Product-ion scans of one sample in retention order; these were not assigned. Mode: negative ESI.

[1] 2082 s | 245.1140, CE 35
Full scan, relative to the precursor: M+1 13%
95.954=0.085
113.941=0.066
130.040=0.038
227.079=1.000

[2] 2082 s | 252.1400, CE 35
87.921=0.032
110.046=0.063
115.051=0.127
154.073=1.000
180.103=0.031
190.052=0.506
208.144=0.245
234.152=0.059

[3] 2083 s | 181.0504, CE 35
134.975=0.111
162.959=1.000

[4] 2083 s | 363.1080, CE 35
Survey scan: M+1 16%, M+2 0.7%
163.029=0.033
180.977=1.000
318.242=0.032

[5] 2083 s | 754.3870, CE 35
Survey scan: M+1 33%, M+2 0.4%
719.472=0.816
720.459=0.934
736.463=1.000
737.423=0.958

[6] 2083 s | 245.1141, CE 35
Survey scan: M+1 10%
95.953=0.073
113.970=0.056
130.049=0.048
227.099=1.000

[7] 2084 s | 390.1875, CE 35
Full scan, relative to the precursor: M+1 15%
289.157=0.093
316.200=0.229
328.300=0.073
346.241=1.000
360.312=0.120
372.212=0.031

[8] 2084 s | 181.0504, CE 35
134.972=0.101
162.971=1.000

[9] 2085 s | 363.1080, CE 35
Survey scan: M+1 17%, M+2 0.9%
163.063=0.033
180.989=1.000
318.160=0.053

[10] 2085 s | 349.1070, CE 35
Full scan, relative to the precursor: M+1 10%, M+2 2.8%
128.009=0.412
146.059=0.045
220.108=1.000
241.106=0.310
259.146=0.223
305.253=0.039
318.212=0.032
331.125=0.203

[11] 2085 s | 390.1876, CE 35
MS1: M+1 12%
289.238=0.100
316.216=0.253
328.330=0.055
346.217=1.000
360.318=0.131
372.257=0.042

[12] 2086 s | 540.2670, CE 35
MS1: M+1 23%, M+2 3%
358.240=1.000
424.312=0.041
521.434=0.032

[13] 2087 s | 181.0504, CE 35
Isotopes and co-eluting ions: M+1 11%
134.974=0.098
162.980=1.000

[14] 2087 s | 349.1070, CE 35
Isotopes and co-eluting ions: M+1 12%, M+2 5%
128.027=0.386
146.024=0.054
220.150=1.000
241.090=0.281
259.178=0.228
305.233=0.047
331.171=0.167

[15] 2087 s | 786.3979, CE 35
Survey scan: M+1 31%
397.287=0.082
612.391=0.205
613.428=0.065
744.429=0.105
745.561=0.040
751.523=0.134
752.598=0.046
768.646=0.246
769.474=1.000
770.430=0.331

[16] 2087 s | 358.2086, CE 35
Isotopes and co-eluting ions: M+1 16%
129.992=0.143
136.001=0.108
180.020=0.075
185.003=0.173
209.106=0.138
210.041=0.349
227.062=0.377
316.334=0.262
340.263=0.573
341.309=1.000

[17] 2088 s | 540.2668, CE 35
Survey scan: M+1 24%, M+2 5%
358.250=1.000
424.346=0.032

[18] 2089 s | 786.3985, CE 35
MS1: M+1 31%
397.278=0.086
612.408=0.171
613.407=0.060
744.508=0.113
745.574=0.048
751.510=0.140
752.535=0.052
768.619=0.237
769.483=1.000
770.459=0.366

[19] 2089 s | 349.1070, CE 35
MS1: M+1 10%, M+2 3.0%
128.006=0.380
146.060=0.047
220.127=1.000
241.069=0.311
259.155=0.213
305.220=0.053
331.008=0.156

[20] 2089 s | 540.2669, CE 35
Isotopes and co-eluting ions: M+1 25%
358.282=1.000

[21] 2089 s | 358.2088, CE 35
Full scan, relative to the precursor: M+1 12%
130.067=0.168
136.058=0.104
185.117=0.189
209.108=0.161
210.103=0.288
227.090=0.368
316.206=0.219
339.372=0.086
340.273=0.490
341.247=1.000

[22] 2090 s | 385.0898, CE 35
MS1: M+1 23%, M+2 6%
163.000=0.119
180.981=1.000
203.075=0.186

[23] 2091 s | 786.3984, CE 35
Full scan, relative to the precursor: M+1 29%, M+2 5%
397.357=0.085
612.388=0.181
613.403=0.058
744.496=0.116
745.453=0.042
751.481=0.120
752.475=0.063
768.655=0.222
769.480=1.000
770.514=0.397

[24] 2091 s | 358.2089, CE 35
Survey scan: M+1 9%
130.010=0.152
135.982=0.106
185.036=0.153
209.097=0.143
210.074=0.284
227.118=0.311
316.304=0.210
339.240=0.135
340.262=0.454
341.225=1.000

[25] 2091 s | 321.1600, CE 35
217.251=0.030
259.220=0.046
261.087=0.146
277.119=0.129
279.163=1.000
303.141=0.037
304.231=0.123

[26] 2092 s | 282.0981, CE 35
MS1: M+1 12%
181.087=0.143
238.102=1.000

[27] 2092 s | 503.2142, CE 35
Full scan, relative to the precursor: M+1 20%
321.165=1.000

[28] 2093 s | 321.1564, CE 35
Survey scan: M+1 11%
173.018=0.030
217.217=0.040
259.170=0.044
261.171=0.145
277.197=0.074
279.133=1.000
303.197=0.032
304.243=0.105

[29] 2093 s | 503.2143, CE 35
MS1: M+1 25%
321.299=1.000

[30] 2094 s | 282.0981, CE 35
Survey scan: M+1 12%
181.060=0.141
238.066=1.000

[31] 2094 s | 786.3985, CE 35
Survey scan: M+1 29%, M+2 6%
398.241=0.043
612.412=0.051
613.451=0.180
614.472=0.041
745.453=0.098
752.364=0.107
753.478=0.063
769.684=0.267
770.451=1.000
771.459=0.348

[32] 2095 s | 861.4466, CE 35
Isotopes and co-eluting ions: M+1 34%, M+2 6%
560.383=0.742
617.338=0.254
630.397=0.201
635.599=0.130
647.441=0.264
665.449=0.543
813.412=0.627
831.511=1.000
843.458=0.772
844.566=0.134

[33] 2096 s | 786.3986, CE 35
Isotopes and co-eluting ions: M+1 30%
370.270=0.031
397.314=0.079
612.378=0.210
655.379=0.034
741.453=0.033
744.419=0.126
751.455=0.134
768.658=0.253
769.454=1.000

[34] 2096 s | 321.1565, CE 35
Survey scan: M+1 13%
217.247=0.035
259.179=0.057
261.114=0.152
279.165=1.000
303.187=0.032
304.255=0.112

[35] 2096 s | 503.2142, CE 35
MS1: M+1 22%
321.190=1.000

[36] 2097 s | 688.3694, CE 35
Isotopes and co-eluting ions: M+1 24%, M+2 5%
600.456=0.181
644.365=1.000
670.522=0.037

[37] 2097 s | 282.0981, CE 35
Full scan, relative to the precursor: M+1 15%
181.075=0.145
238.024=1.000

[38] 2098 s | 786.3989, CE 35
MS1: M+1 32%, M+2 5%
241.164=0.032
397.330=0.071
612.433=0.203
741.444=0.036
744.469=0.135
751.465=0.130
768.405=0.217
769.517=1.000

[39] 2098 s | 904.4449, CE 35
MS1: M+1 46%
798.438=0.038
799.478=0.036
812.520=0.083
816.426=0.114
838.468=0.069
842.451=0.201
856.542=0.265
860.534=1.000
874.600=0.050
886.446=0.352

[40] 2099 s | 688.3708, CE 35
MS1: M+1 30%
600.461=0.161
644.397=1.000
670.547=0.035

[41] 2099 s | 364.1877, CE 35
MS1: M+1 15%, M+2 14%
145.057=0.301
146.990=0.176
164.086=1.000
198.146=0.080
199.164=0.210
216.083=0.232
218.020=0.298
248.266=0.094
320.342=0.380
346.219=0.071

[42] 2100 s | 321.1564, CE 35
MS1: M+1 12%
173.063=0.036
217.153=0.032
259.256=0.039
260.324=0.057
261.207=0.154
262.184=0.100
279.232=1.000
280.171=0.657
304.190=0.126
305.192=0.087

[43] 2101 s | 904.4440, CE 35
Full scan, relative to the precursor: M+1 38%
794.484=0.039
806.385=0.035
812.437=0.096
816.437=0.156
838.488=0.040
842.486=0.206
850.331=0.041
856.460=0.293
860.472=1.000
886.397=0.406

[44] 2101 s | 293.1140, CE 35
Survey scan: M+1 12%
107.004=0.033
127.920=1.000
130.120=0.079
180.999=0.036
187.127=0.070
249.212=0.034
257.201=0.066
274.303=0.075
275.141=0.828

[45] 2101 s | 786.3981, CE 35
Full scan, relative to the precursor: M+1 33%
397.331=0.078
612.495=0.189
656.545=0.072
741.516=0.042
744.311=0.114
750.429=0.059
751.580=0.146
767.865=0.053
768.630=0.285
769.436=1.000

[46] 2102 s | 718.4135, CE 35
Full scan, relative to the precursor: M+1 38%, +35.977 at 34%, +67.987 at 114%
277.221=0.057
617.358=0.046
630.577=0.034
674.442=1.000
675.439=0.039
700.549=0.035

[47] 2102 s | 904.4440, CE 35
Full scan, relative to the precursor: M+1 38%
816.466=0.102
817.601=0.105
842.448=0.182
843.485=0.179
856.455=0.315
857.578=0.217
860.480=1.000
861.495=0.723
886.441=0.400
887.507=0.277

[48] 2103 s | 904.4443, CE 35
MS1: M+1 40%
794.537=0.045
812.456=0.092
816.558=0.142
838.429=0.065
842.434=0.178
850.521=0.036
856.404=0.354
860.449=1.000
885.932=0.051
886.563=0.352

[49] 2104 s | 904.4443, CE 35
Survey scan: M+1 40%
816.455=0.132
817.562=0.104
842.437=0.242
843.604=0.157
856.471=0.314
857.558=0.234
860.465=1.000
861.472=0.876
886.402=0.479
887.402=0.325

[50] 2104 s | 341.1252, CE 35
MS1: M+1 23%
154.017=0.176
186.101=0.103
194.020=0.365
203.229=0.057
204.148=0.218
243.074=0.089
261.219=0.602
279.134=0.145
297.182=0.650
323.146=1.000

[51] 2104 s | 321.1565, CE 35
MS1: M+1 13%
173.072=0.035
217.209=0.035
218.154=0.031
259.273=0.053
261.172=0.132
262.196=0.141
279.158=0.936
280.174=1.000
304.222=0.183
305.275=0.116

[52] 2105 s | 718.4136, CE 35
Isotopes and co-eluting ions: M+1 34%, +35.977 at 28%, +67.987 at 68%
277.177=0.055
617.544=0.053
630.553=0.040
674.450=1.000
675.531=0.058
700.410=0.040

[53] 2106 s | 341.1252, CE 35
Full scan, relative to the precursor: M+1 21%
154.047=0.203
186.156=0.079
194.106=0.320
203.049=0.069
204.120=0.250
243.103=0.095
261.188=0.631
279.246=0.115
297.219=0.544
323.243=1.000

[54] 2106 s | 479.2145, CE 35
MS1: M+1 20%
237.051=0.065
259.136=0.050
350.247=1.000
435.363=0.041

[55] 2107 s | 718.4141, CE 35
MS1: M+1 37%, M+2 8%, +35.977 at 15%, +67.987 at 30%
277.202=0.044
617.537=0.055
630.583=0.042
674.460=1.000
675.447=0.048
700.625=0.038

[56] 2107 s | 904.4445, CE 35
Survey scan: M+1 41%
813.512=0.100
817.420=0.095
842.464=0.170
843.476=0.182
856.456=0.158
857.427=0.278
860.490=0.740
861.496=1.000
886.431=0.296
887.492=0.364

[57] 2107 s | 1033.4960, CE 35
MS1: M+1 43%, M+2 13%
617.468=0.196
687.488=0.101
887.353=0.123
918.624=0.138
985.443=0.347
991.551=0.177
998.595=0.259
1003.591=0.310
1015.481=1.000
1016.550=0.464

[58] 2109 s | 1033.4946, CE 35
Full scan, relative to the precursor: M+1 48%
617.460=0.256
687.501=0.127
887.128=0.135
918.620=0.148
985.514=0.414
991.522=0.154
998.596=0.358
1003.510=0.291
1015.483=1.000
1016.596=0.456

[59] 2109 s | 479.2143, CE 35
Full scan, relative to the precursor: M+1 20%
237.135=0.068
259.186=0.032
350.299=1.000

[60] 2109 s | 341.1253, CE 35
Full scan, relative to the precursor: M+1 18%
116.047=0.048
154.063=0.153
185.982=0.086
194.050=0.297
204.135=0.243
243.133=0.120
261.205=0.583
279.214=0.122
297.138=0.625
323.182=1.000

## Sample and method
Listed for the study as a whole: food metagenome, blank sample
Acquired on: LTQ-FT (Thermo Fisher Scientific)
Sample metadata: organism: food metagenome; food: Cheese (Parmesan)
Project: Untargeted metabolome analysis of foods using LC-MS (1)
